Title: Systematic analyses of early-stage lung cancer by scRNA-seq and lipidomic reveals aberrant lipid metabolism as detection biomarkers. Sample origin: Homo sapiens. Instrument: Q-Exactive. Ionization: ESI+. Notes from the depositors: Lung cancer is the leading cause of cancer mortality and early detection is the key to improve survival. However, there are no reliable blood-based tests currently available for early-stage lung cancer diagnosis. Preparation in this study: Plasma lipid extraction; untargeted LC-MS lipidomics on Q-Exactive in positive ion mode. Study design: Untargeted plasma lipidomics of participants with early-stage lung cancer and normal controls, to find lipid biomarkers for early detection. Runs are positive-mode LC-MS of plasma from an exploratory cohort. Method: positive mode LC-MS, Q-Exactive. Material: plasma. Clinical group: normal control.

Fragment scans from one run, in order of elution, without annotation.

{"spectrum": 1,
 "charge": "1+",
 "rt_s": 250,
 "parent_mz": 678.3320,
 "mz": [57.0708,83.0498,91.0549,105.0704,141.0701,147.1170,148.1204,151.0156,159.0806,163.0156,169.0762,175.0155,227.0470,239.0470,260.9919,295.1101,337.0238,338.0269,393.0865,394.0895,413.0557,469.1185,525.1813,526.1845,581.2435,582.2469,637.3061,638.3096],
 "intensity": [18.6,29.0,4.8,2.2,4.8,27.9,2.2,3.5,3.4,4.3,2.8,4.4,4.9,10.6,2.0,2.0,60.7,3.5,29.0,2.9,2.8,13.8,46.6,9.2,77.1,15.8,100.0,24.8]}

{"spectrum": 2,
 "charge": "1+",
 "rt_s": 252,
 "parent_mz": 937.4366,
 "mz": [67.8841,91.9310,123.1168,177.0011,300.1425,301.1414,302.1442,303.1270,364.2638,659.2886,660.2919,690.2141,694.0206,767.1271],
 "intensity": [2.9,4.9,3.7,2.9,3.8,96.9,12.8,3.5,3.9,100.0,29.9,4.0,3.7,3.4]}

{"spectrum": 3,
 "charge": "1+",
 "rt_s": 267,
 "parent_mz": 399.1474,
 "mz": [61.9053,85.0292,88.1131,91.9318,104.1106,160.0175,220.2711,306.8038,399.1467],
 "intensity": [4.7,9.6,9.4,14.9,5.5,5.5,6.0,6.4,100.0]}

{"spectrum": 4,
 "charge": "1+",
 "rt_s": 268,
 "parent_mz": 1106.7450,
 "mz": [87.0447,89.0606,91.9280,91.9331,99.0445,120.8618,133.0868,209.9566,283.2639,284.2683,415.3392,691.3133,1089.7063,1106.7472],
 "intensity": [4.1,13.6,3.5,5.7,5.1,2.6,5.1,3.3,100.0,6.6,3.8,5.2,6.2,23.3]}

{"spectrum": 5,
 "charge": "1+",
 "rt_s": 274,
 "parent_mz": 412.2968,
 "mz": [51.9348,59.0613,74.0973,88.1127,91.9329,155.0493,164.8971,252.2074,301.1441,376.3190,377.3220,412.2968],
 "intensity": [1.3,71.2,3.5,2.4,9.5,1.6,1.6,1.7,2.1,100.0,21.5,29.9]}

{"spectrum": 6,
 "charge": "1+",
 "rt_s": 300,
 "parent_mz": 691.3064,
 "mz": [86.0972,91.9308,184.0741,229.2716,353.8096,423.1895,495.7002,503.1590,623.4442,691.3132],
 "intensity": [4.1,5.3,11.1,2.4,2.7,3.7,2.6,3.0,2.8,100.0]}

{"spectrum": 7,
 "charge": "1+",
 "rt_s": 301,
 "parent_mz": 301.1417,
 "mz": [62.0299,91.9288,91.9348,102.0921,106.0658,109.1205,124.0450,150.9112,301.1420],
 "intensity": [5.7,21.3,13.3,24.7,27.3,6.1,6.1,6.2,100.0]}

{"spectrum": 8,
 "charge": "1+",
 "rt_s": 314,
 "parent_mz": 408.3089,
 "mz": [81.0193,89.0604,91.9332,94.0270,95.0348,108.0426,122.0580,136.0734,150.0895,164.1047,178.1204,192.1361,195.1228,206.1517,220.1676,221.1754,222.1805,236.1622,248.1623,249.2066,250.1782,251.1812,264.1936,266.1731,278.2094,362.3015,391.3417,406.2943],
 "intensity": [100.0,9.2,3.3,41.5,4.1,9.0,6.8,9.0,11.9,11.5,11.7,7.7,4.2,12.7,5.8,30.2,4.3,14.0,5.4,5.1,78.5,6.5,4.0,21.1,11.3,6.7,6.7,6.7]}

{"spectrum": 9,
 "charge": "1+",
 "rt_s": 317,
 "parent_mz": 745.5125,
 "mz": [56.9657,59.0613,91.9314,112.9913,131.0024,149.0123,177.0073,184.0737,227.2011,295.1944,296.1993,313.1778,313.2054,314.2091,331.2158,332.2202,336.2223,354.2320,369.2312,387.2422,415.2369,415.2922,416.2427,433.2499,607.4639,625.4706,699.5040,700.5083],
 "intensity": [2.3,32.6,2.2,1.3,2.5,2.6,1.1,1.1,1.3,20.4,2.5,1.8,100.0,10.2,46.6,4.6,2.6,2.1,9.1,9.6,50.9,1.2,6.3,2.0,5.1,4.8,5.4,1.2]}

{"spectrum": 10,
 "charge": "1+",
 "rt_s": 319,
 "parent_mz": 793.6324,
 "mz": [81.0193,86.0972,94.0270,104.1076,108.0426,125.0003,132.1388,136.0735,150.0890,164.1047,178.1205,184.0737,185.0775,192.1367,206.1516,220.1680,221.1753,222.1821,236.1623,248.1637,250.1780,251.1806,266.1730,362.3031,406.2932,408.3088,774.5616,775.5670],
 "intensity": [38.4,20.1,16.0,4.3,3.7,8.5,4.7,4.3,6.0,6.3,5.7,100.0,8.6,3.4,7.0,5.2,29.1,5.1,10.8,3.7,53.0,3.7,18.8,8.9,7.1,11.8,3.9,5.3]}

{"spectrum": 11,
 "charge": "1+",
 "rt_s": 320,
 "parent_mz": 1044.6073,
 "mz": [81.0193,94.0271,108.0427,122.0580,136.0735,150.0893,164.1052,178.1202,184.0738,192.1365,206.1516,220.1675,221.1753,222.1816,236.1624,248.1620,249.1694,250.1781,251.1817,266.1729,362.3035,406.2927,408.3090,409.3112,659.2882,660.2902,713.5120,714.5182],
 "intensity": [47.5,26.1,6.4,4.5,7.3,10.0,6.5,9.6,18.8,6.0,10.6,10.1,54.6,9.4,23.2,6.6,4.4,100.0,7.4,40.6,22.1,12.2,37.6,4.1,44.4,11.5,15.8,7.8]}

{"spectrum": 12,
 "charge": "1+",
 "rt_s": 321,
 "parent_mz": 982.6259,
 "mz": [91.9280,91.9339,163.0394,184.0736,188.0833,203.1069,219.1019,219.1752,259.1696,260.1728,555.2217,818.4621,874.5213],
 "intensity": [1.6,1.4,5.3,4.6,4.9,22.3,7.9,2.8,100.0,11.2,3.0,2.2,1.1]}

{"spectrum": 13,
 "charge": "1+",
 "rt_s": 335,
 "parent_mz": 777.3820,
 "mz": [59.0613,88.1128,89.1160,91.9321],
 "intensity": [16.5,100.0,10.1,1.0]}

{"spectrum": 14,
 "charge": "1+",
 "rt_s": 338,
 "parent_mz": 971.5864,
 "mz": [86.0971,91.9291,91.9353,107.9485,107.9565,108.0601,108.0680,125.0003,165.0529,167.0688,184.0737,219.1759,259.1715,260.1741,299.1642,301.1773,357.2052,369.2037,385.2003,443.2395,459.2397,489.2511,529.2773,693.3990,694.4094,719.4093,915.5209,971.5865],
 "intensity": [3.2,3.8,0.8,2.0,3.8,0.8,2.3,1.0,1.0,0.8,12.2,2.5,3.1,0.7,1.1,3.7,0.8,5.0,2.7,4.5,1.1,0.8,7.1,6.6,1.0,4.4,1.0,100.0]}

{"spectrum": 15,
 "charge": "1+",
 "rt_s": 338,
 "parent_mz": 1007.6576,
 "mz": [77.9641,86.0972,91.9279,91.9341,125.0002,184.0735,290.8738,358.7268,390.9387,761.2493,800.9526],
 "intensity": [4.2,29.3,16.7,23.5,4.3,100.0,4.8,4.2,5.0,5.4,4.9]}

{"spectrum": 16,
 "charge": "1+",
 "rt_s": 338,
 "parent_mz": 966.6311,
 "mz": [175.1120,184.0735,188.0832,203.1069,204.1103,259.1695,260.1729,637.4106],
 "intensity": [1.0,2.5,3.2,18.6,1.5,100.0,12.1,1.8]}

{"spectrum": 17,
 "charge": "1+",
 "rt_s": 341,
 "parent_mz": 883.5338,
 "mz": [83.0497,86.0971,91.9280,91.9342,152.9060,184.0732,189.0319,219.1751,255.1261,441.2008,451.6862,487.1620,605.3371,834.4684,883.5261],
 "intensity": [5.5,6.8,16.4,18.0,4.3,34.7,5.7,33.2,4.6,26.0,4.9,22.8,6.0,5.3,100.0]}

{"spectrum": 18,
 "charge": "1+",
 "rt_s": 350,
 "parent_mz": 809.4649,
 "mz": [59.0613,91.9304,113.0966,158.1738,184.0740,440.9737,488.6956,496.2940],
 "intensity": [100.0,21.1,7.9,5.5,34.4,5.5,6.2,6.4]}

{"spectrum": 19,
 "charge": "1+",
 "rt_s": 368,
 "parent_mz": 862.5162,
 "mz": [60.0817,71.0742,73.0291,86.0972,89.0602,91.9317,112.9200,144.8738,184.0738,361.9493,581.5026],
 "intensity": [3.2,2.3,3.2,15.2,2.2,14.9,2.2,2.1,100.0,2.8,2.7]}

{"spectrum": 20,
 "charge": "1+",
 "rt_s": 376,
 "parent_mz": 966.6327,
 "mz": [91.9281,161.0967,163.0401,163.1121,184.0739,188.0836,203.1068,204.1104,219.1018,219.1741,259.1404,259.1489,259.1695,260.1725,267.1223,639.4188,840.4002],
 "intensity": [1.0,1.4,1.5,2.9,5.1,1.9,19.3,1.0,3.4,7.7,1.2,1.5,100.0,11.4,1.6,1.3,1.0]}

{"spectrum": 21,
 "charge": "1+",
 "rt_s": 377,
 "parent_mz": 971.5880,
 "mz": [86.0971,91.9319,125.0001,184.0738,185.0776,198.9759,219.1749,227.2012,289.3176,301.1786,369.2027,867.4790,900.7151,923.5731,938.5807,939.5883,971.5837],
 "intensity": [17.9,35.1,8.6,100.0,3.9,3.3,14.2,4.9,4.4,7.9,7.8,4.9,3.9,4.4,22.2,17.5,86.9]}

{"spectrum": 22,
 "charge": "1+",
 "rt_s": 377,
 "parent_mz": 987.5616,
 "mz": [86.0971,91.9299,184.0740,511.9945,954.5645,955.5632,987.5601],
 "intensity": [6.6,40.5,38.6,4.5,41.9,7.0,100.0]}

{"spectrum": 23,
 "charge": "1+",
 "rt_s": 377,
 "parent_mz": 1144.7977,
 "mz": [86.0969,91.9292,91.9354,95.0865,98.9290,167.1072,179.7969,184.0738,227.2009,228.2044,238.9340,294.0187,678.2588,879.7944,1144.7963],
 "intensity": [2.4,9.8,3.1,1.5,1.6,1.5,1.6,8.4,100.0,10.3,1.7,1.5,1.8,2.0,26.4]}

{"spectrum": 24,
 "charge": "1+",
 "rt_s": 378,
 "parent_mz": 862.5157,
 "mz": [60.0817,86.0973,91.9308,125.0001,184.0736,185.0771,186.7732,228.1234,255.1067,269.2905,520.6611,561.3719,587.1659,862.5154],
 "intensity": [1.7,18.2,2.6,11.5,100.0,2.1,2.1,2.0,2.5,2.3,2.4,2.4,2.4,7.8]}

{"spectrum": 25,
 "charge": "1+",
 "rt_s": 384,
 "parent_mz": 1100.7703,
 "mz": [86.0970,95.0861,184.0733,204.9539,227.2008,228.2044,625.9866,754.7506,776.2140,1066.6942,1100.7687],
 "intensity": [1.7,2.6,13.5,1.6,100.0,7.8,1.8,1.8,1.8,1.8,20.8]}

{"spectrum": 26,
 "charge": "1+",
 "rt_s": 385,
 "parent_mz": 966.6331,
 "mz": [71.0624,86.0970,91.9314,92.1104,121.8696,126.8561,163.1123,177.0297,184.0738,189.0755,203.1075,219.1015,219.1758,226.0912,237.1110,259.1696,260.1732,348.8960,668.3387,730.9222,814.8539],
 "intensity": [3.3,3.7,25.7,3.2,2.9,2.9,3.3,3.8,28.0,3.2,15.2,4.8,3.6,3.4,4.4,100.0,6.3,4.6,3.8,3.9,4.4]}

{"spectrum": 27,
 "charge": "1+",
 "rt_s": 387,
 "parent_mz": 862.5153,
 "mz": [86.0972,89.0606,91.9282,91.9344,125.0001,184.0738,185.0776,207.2164,251.2706,329.7241,555.3658,847.9357,862.5044],
 "intensity": [18.1,1.9,10.8,7.0,9.6,100.0,3.4,1.7,2.2,1.9,2.1,2.3,13.4]}

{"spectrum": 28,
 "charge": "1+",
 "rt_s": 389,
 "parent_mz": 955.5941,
 "mz": [86.0973,91.9305,102.9451,107.9952,125.0006,135.9497,184.0737,203.1077,219.1753,220.1801,259.1702,301.1809,330.9565,338.1413,349.6923,369.2036,427.2474,443.2428,473.2551,486.1702,518.2510,677.4039,678.4138,703.4198,821.9119,955.5919],
 "intensity": [6.2,10.0,1.0,0.9,2.2,0.9,26.1,1.2,11.5,1.1,3.8,4.1,1.0,1.1,0.9,6.8,3.6,2.2,1.4,1.1,1.1,5.2,1.2,1.6,1.3,100.0]}

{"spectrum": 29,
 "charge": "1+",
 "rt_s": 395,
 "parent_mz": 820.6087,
 "mz": [59.0612,60.0817,86.0972,91.9329,104.1076,125.0003,184.0738,185.0773,784.5862,802.5991,803.6007],
 "intensity": [2.3,3.7,19.0,2.8,2.3,11.1,100.0,3.1,4.3,7.9,2.4]}

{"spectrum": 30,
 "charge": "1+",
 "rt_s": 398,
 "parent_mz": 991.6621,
 "mz": [71.0735,86.0972,91.9273,91.9335,98.9852,119.1327,125.0001,146.9814,184.0738,185.0769,259.1698,335.2314,515.4268,541.8277,689.0358,699.5133,700.5132,814.6937],
 "intensity": [2.4,28.1,5.6,16.3,2.4,2.0,10.9,3.1,100.0,4.3,4.6,2.4,3.1,3.0,2.9,14.9,9.1,3.0]}

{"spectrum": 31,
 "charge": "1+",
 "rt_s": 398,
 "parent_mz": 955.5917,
 "mz": [86.0972,91.9300,125.0003,184.0738,185.0782,203.1078,219.1746,220.1793,259.1696,260.1753,301.1781,357.2048,369.2043,370.2116,371.2206,427.2428,443.2397,473.2561,631.3981,647.3963,677.4067,678.4048,703.4148,734.4394,899.5284,955.5928],
 "intensity": [4.3,0.6,2.9,21.5,1.1,0.6,9.1,1.1,2.7,1.2,5.0,1.8,7.0,0.6,0.6,2.0,3.0,2.3,1.0,0.6,6.0,1.9,3.4,1.5,1.5,100.0]}

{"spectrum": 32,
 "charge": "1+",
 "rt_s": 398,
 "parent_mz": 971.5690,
 "mz": [71.0739,86.0972,87.1008,91.9318,98.9852,104.1081,107.9464,107.9547,108.0656,125.0001,184.0738,185.0773,186.0785,219.1760,301.1795,369.2035,443.2429,857.4410,858.4540,869.5214,896.5179,897.5141,898.5232,915.5275,938.5850,939.5959,971.5688],
 "intensity": [1.3,14.7,1.1,2.4,0.8,0.8,1.2,3.1,1.1,9.8,73.5,5.6,0.8,2.5,0.8,1.9,0.8,2.4,1.0,1.1,2.3,9.8,3.0,1.2,4.5,1.3,100.0]}

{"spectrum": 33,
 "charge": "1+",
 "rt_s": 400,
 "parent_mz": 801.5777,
 "mz": [56.9657,59.0612,91.9301,112.9915,131.0020,149.0126,177.0070,184.0740,323.2256,324.2283,341.2369,342.2405,359.2474,360.2505,364.2527,397.2633,415.2737,416.2762,443.2684,444.2714,489.3119,663.5248,681.5348,755.5726,756.5725],
 "intensity": [2.1,1.4,1.5,2.0,2.7,2.7,1.3,3.2,28.6,3.3,100.0,11.0,30.5,4.3,3.4,8.9,8.1,1.5,43.6,5.9,1.2,4.2,3.1,4.6,2.0]}

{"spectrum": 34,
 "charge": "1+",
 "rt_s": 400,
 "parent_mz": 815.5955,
 "mz": [56.9656,86.0972,98.9760,125.0002,131.0018,149.0125,184.0737,191.0235,323.2254,324.2287,341.2368,342.2402,359.2472,360.2505,364.2523,397.2630,415.2739,457.2841,458.2881,631.4914,663.5229,681.5321,755.5679],
 "intensity": [2.5,5.3,2.3,1.7,2.5,3.0,11.9,2.1,25.6,3.9,100.0,10.7,30.7,3.3,3.2,6.2,6.3,54.2,7.5,1.9,2.6,2.3,2.5]}

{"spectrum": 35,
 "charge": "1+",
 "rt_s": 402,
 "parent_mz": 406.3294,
 "mz": [63.0424,73.0291,81.0530,91.9298,99.0635,360.3248,361.3282,364.3233,365.3244,366.3282,406.3300],
 "intensity": [2.0,1.3,3.0,2.8,11.3,6.9,1.3,4.5,100.0,17.7,25.2]}

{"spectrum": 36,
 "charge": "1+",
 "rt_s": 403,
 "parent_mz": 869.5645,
 "mz": [86.0970,91.9291,112.9916,131.0017,149.0128,184.0732,323.2254,324.2288,341.2369,342.2403,359.2472,360.2514,364.2527,397.2638,398.2659,415.2725,511.2561,512.2613,529.2672,755.5653,869.5596],
 "intensity": [1.1,2.9,1.3,1.5,1.0,5.5,27.7,3.3,100.0,13.1,33.4,2.7,1.2,26.2,3.2,6.3,54.9,8.6,3.3,1.3,3.8]}

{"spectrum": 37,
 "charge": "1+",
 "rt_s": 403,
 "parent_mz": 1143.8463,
 "mz": [79.0499,86.0974,91.9330,104.1075,104.9932,114.0934,125.0009,127.0874,127.0963,137.0187,140.1673,184.0738,222.1377,262.2412,329.2433,330.2490,403.2809,404.2869,785.5536,1143.8436],
 "intensity": [1.5,7.5,1.4,1.7,3.0,1.3,5.9,2.7,4.1,34.7,1.2,22.2,1.3,1.4,70.0,7.7,20.3,2.6,5.6,100.0]}

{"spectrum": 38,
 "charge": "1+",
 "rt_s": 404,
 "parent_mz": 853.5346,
 "mz": [81.0705,86.0970,91.9277,91.9339,131.0021,135.0308,149.0125,151.0756,153.0403,154.9425,172.9532,184.0739,219.1742,228.9687,246.9797,323.2266,341.2366,342.2390,359.2470,361.2806,399.2982,495.2312,495.3368,496.2311,536.2589,565.4298,739.5880,853.5397],
 "intensity": [1.8,5.8,3.9,6.2,6.6,7.0,13.4,5.3,4.9,2.1,2.2,17.2,2.9,27.5,35.2,8.2,44.2,3.1,14.2,2.6,3.2,100.0,2.6,12.2,2.6,1.6,1.6,6.1]}

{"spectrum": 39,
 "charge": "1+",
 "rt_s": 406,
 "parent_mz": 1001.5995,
 "mz": [86.0973,125.0003,184.0740,188.0842,203.1073,259.1697,260.1729,381.2977,635.3934,643.2938,644.2975,684.3207],
 "intensity": [2.7,1.2,9.1,2.0,7.3,37.1,7.6,3.2,1.2,100.0,23.0,1.9]}

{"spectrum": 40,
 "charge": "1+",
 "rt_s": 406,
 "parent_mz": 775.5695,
 "mz": [86.0973,91.9293,133.0350,140.0679,151.0006,169.0117,184.0740,228.1297,237.1365,246.1414,327.2273,341.2381,343.2698,359.2508,361.2807,362.2857,389.2787,398.2788,399.2448,399.2965,400.2990,417.3079,568.4302,568.9299,665.5596,666.5482,721.5795,739.5920],
 "intensity": [3.5,15.4,10.2,3.3,30.6,16.3,12.1,4.6,4.7,4.0,2.9,10.1,12.6,3.2,60.3,5.4,3.1,3.6,4.1,100.0,17.0,2.9,24.7,10.6,20.5,3.7,3.6,14.0]}

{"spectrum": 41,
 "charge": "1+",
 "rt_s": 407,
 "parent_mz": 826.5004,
 "mz": [86.0970,88.9982,91.9281,91.9338,109.8546,184.0735,329.2434,341.2362,432.1917,456.1940,476.2173,528.6577,544.7573,597.2221,617.3318,675.3915,826.4975],
 "intensity": [10.1,30.6,11.4,16.3,5.6,63.7,100.0,8.5,31.5,8.6,10.2,6.3,6.8,6.5,6.3,6.5,97.4]}

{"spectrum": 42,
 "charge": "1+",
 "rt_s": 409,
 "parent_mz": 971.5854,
 "mz": [71.0741,86.0972,91.9313,107.9558,125.0000,184.0738,185.0775,219.1763,301.1799,369.2080,423.1935,427.2433,613.4196,677.4089,703.4305,734.4337,857.4541,858.4595,859.4650,869.5128,896.5191,897.5131,898.5167,915.5269,938.5865,939.5962,953.5856,971.5858],
 "intensity": [1.8,22.1,12.6,2.1,11.2,100.0,6.0,8.3,3.0,9.2,1.8,2.0,2.0,3.1,1.9,2.2,2.3,6.8,6.2,5.6,7.7,39.4,13.1,3.6,13.5,6.8,2.6,75.2]}

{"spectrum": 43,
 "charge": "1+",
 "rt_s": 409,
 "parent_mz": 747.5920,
 "mz": [65.8877,86.0974,91.9308,136.8559,184.0743,210.2357,210.2539,237.1358,259.0121,435.2416,465.2507,481.3333,568.9319,701.5023,702.5055,747.5933],
 "intensity": [2.6,4.1,16.3,2.8,18.7,2.7,2.9,4.1,3.1,3.5,6.2,5.7,3.8,19.5,5.6,100.0]}

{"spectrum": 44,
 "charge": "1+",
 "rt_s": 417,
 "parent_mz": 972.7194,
 "mz": [71.0862,80.8738,81.0708,85.1018,86.0970,89.0602,91.9316,94.9933,95.0862,124.9997,184.0740,185.0763,197.8592,207.0835,227.2007,228.2044,380.3077,404.8183,511.9586,725.7613,972.7313],
 "intensity": [1.8,1.3,1.5,2.0,7.5,1.6,14.2,1.6,1.8,2.2,28.4,2.0,1.7,1.7,100.0,10.9,1.9,1.8,1.7,1.7,18.4]}

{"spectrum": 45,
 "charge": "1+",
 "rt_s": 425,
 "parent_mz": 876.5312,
 "mz": [74.9254,86.0973,86.8876,91.9296,125.0003,184.0738,509.4813,741.6354],
 "intensity": [1.8,21.0,2.2,5.3,15.4,100.0,2.6,2.8]}

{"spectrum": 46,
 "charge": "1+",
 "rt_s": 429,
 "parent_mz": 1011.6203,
 "mz": [86.0972,91.9324,125.0000,160.0596,184.0729,199.0366,203.1427,219.1743,295.6964,890.5750,1011.6188],
 "intensity": [6.3,3.6,5.4,3.8,33.9,2.8,5.5,40.1,3.3,3.6,100.0]}

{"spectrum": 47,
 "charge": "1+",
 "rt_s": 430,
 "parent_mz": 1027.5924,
 "mz": [86.0973,91.9303,125.0005,184.0737,479.2487,491.4662,511.9032,521.1890,654.1709,673.4136,1027.5964],
 "intensity": [28.3,8.2,11.3,100.0,6.8,7.3,8.3,6.6,7.2,8.1,96.4]}

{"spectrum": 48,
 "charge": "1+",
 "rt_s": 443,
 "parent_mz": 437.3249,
 "mz": [56.9739,60.0817,71.0861,88.1124,89.0604,90.9771,91.9316,102.1283,152.1087,437.3240],
 "intensity": [2.7,3.6,2.9,2.6,3.5,3.2,4.5,100.0,2.9,99.9]}

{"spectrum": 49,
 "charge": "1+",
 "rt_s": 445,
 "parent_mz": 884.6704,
 "mz": [71.0867,86.0975,91.9312,135.0195,168.1072,184.0739,227.2008,227.2234,228.2050,305.3716,656.7135,884.6685],
 "intensity": [2.8,3.9,3.4,2.8,2.8,16.8,100.0,3.9,10.5,2.5,3.2,5.6]}

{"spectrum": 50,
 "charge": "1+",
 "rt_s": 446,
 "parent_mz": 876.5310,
 "mz": [86.0972,91.9290,125.0001,137.0792,184.0738,185.0766,225.9702,328.8130,553.6584,602.0032,876.5193],
 "intensity": [18.3,7.4,10.0,1.9,100.0,1.8,1.4,1.9,1.7,2.0,14.2]}

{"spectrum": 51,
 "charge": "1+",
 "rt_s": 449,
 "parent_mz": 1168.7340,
 "mz": [91.9323,161.0961,163.0394,163.1118,184.0739,188.0838,203.1075,217.1591,219.1022,219.1751,259.1697,259.1979,260.1731,364.9865,506.3244,703.2698,759.3379,815.3984,1168.7253],
 "intensity": [4.6,1.1,6.8,1.1,2.2,5.1,21.0,1.1,5.0,4.4,100.0,2.1,12.5,1.0,1.2,3.5,2.1,1.7,1.8]}
